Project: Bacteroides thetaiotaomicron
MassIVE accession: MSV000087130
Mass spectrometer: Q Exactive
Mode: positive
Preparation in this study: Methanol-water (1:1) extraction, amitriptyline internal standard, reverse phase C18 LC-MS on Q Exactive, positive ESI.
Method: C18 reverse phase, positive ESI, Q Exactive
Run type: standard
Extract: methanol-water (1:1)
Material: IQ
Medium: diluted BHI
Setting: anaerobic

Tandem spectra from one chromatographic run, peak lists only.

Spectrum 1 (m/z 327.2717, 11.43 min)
• 71.086;3%
• 77.006;39%
• 81.070;3%
• 83.086;4%
• 89.060;7%
• 95.016;100%
• 95.086;4%
• 97.101;4%
• 98.984;11%
• 109.101;2%
• 118.032;11%
• 133.086;4%
• 309.262;3%
• 327.272;43%

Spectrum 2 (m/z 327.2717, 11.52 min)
• 55.055;3%
• 69.070;3%
• 77.006;37%
• 81.070;3%
• 83.086;4%
• 89.060;4%
• 95.016;100%
• 95.085;3%
• 97.101;3%
• 98.984;13%
• 109.032;3%
• 118.032;10%
• 309.261;5%
• 327.272;47%

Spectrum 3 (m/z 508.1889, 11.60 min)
• 73.047;9%
• 91.058;12%
• 149.045;26%
• 167.056;17%
• 185.964;6%
• 223.064;100%
• 225.043;37%
• 281.052;20%
• 285.010;13%
• 297.083;33%
• 299.062;92%
• 355.069;27%

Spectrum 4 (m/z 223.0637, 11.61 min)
• 63.092;12%
• 74.875;16%
• 96.072;14%
• 112.967;41%
• 140.962;61%
• 158.972;24%
• 181.988;17%
• 209.011;19%
• 223.064;100%

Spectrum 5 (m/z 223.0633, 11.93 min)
• 73.029;28%
• 112.967;29%
• 140.962;57%
• 223.064;100%

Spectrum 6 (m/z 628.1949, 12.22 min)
• 73.047;76%
• 91.057;77%
• 149.045;16%
• 167.056;15%
• 223.064;71%
• 225.043;39%
• 227.022;8%
• 268.979;13%
• 281.051;13%
• 285.010;62%
• 299.062;46%
• 355.070;100%
• 359.029;17%
• 371.101;28%

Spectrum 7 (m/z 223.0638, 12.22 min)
• 77.450;18%
• 82.521;20%
• 93.363;22%
• 223.064;100%

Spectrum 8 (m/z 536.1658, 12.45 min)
• 73.047;14%
• 91.058;14%
• 149.045;33%
• 167.055;32%
• 221.084;4%
• 223.064;6%
• 225.043;5%
• 239.095;9%
• 281.051;30%
• 283.030;5%
• 299.062;100%
• 344.977;11%
• 359.030;4%
• 415.038;5%

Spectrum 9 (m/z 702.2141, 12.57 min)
• 73.047;83%
• 91.057;100%
• 149.045;27%
• 167.056;30%
• 223.064;62%
• 225.043;40%
• 268.979;13%
• 281.051;17%
• 285.010;63%
• 299.062;64%
• 355.070;93%
• 359.029;45%
• 371.102;28%
• 429.089;18%

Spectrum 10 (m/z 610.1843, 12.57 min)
• 73.047;67%
• 91.057;52%
• 149.046;19%
• 167.055;24%
• 221.085;37%
• 239.094;35%
• 281.051;14%
• 285.010;48%
• 299.063;44%
• 352.139;7%
• 355.070;100%
• 384.084;9%
• 435.799;8%
• 457.957;8%

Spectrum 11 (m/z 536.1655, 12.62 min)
• 73.047;17%
• 91.057;18%
• 149.045;33%
• 167.056;31%
• 221.084;6%
• 223.064;7%
• 225.043;6%
• 239.095;6%
• 281.051;30%
• 283.031;5%
• 299.062;100%
• 344.977;11%
• 359.029;6%
• 415.037;7%

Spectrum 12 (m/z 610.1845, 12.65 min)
• 73.047;54%
• 91.057;63%
• 114.073;6%
• 149.045;18%
• 167.055;20%
• 221.084;32%
• 225.043;5%
• 239.095;38%
• 268.979;10%
• 281.052;11%
• 285.010;46%
• 299.062;35%
• 355.070;100%
• 373.080;7%

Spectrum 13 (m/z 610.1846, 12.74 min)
• 73.047;61%
• 91.057;65%
• 114.073;6%
• 149.045;24%
• 167.056;21%
• 221.085;32%
• 225.043;5%
• 239.095;47%
• 268.979;11%
• 281.052;12%
• 285.010;53%
• 299.062;38%
• 344.976;5%
• 355.070;100%

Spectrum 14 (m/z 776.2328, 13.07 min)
• 73.047;94%
• 91.057;94%
• 149.045;42%
• 167.055;32%
• 223.064;41%
• 225.044;30%
• 227.022;14%
• 281.051;17%
• 285.009;64%
• 299.062;100%
• 355.070;84%
• 359.030;39%
• 371.101;24%
• 429.090;12%

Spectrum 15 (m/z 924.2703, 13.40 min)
• 73.047;69%
• 91.057;89%
• 149.045;16%
• 167.055;22%
• 223.064;27%
• 225.043;20%
• 268.979;10%
• 281.052;13%
• 285.010;49%
• 299.062;50%
• 355.070;100%
• 359.028;50%
• 371.102;26%
• 429.091;18%

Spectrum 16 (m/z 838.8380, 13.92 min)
• 52.952;2%
• 90.977;49%
• 118.148;2%
• 158.964;60%
• 221.808;3%
• 226.952;100%
• 362.928;9%
• 430.912;6%
• 482.854;3%
• 503.495;3%
• 698.484;3%

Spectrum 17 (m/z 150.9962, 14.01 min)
• 77.999;28%
• 82.014;5%
• 87.004;100%
• 89.008;10%
• 96.009;4%
• 98.014;28%
• 100.024;10%
• 105.003;4%
• 110.009;8%
• 110.020;18%
• 112.967;21%
• 113.964;83%
• 128.019;24%
• 131.974;18%

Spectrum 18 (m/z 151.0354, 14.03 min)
• 77.999;30%
• 82.014;8%
• 87.004;100%
• 89.008;7%
• 98.014;19%
• 99.014;7%
• 100.024;17%
• 105.003;6%
• 110.009;13%
• 110.020;20%
• 112.967;15%
• 113.964;91%
• 128.019;37%
• 131.974;19%

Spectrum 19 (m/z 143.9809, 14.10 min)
• 56.965;14%
• 61.008;6%
• 70.013;55%
• 71.011;4%
• 79.018;100%
• 80.016;9%
• 82.023;4%
• 88.023;23%
• 89.021;2%
• 91.028;15%
• 100.033;3%
• 120.965;6%

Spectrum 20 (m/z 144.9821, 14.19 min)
• 60.958;4%
• 62.930;18%
• 72.009;18%
• 81.015;42%
• 90.020;11%
• 100.112;5%
• 103.956;33%
• 104.009;3%
• 121.966;100%
• 122.019;30%
• 144.982;11%

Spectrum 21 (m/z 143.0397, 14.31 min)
• 56.965;9%
• 61.008;9%
• 70.013;67%
• 79.018;100%
• 88.023;17%
• 120.024;3%
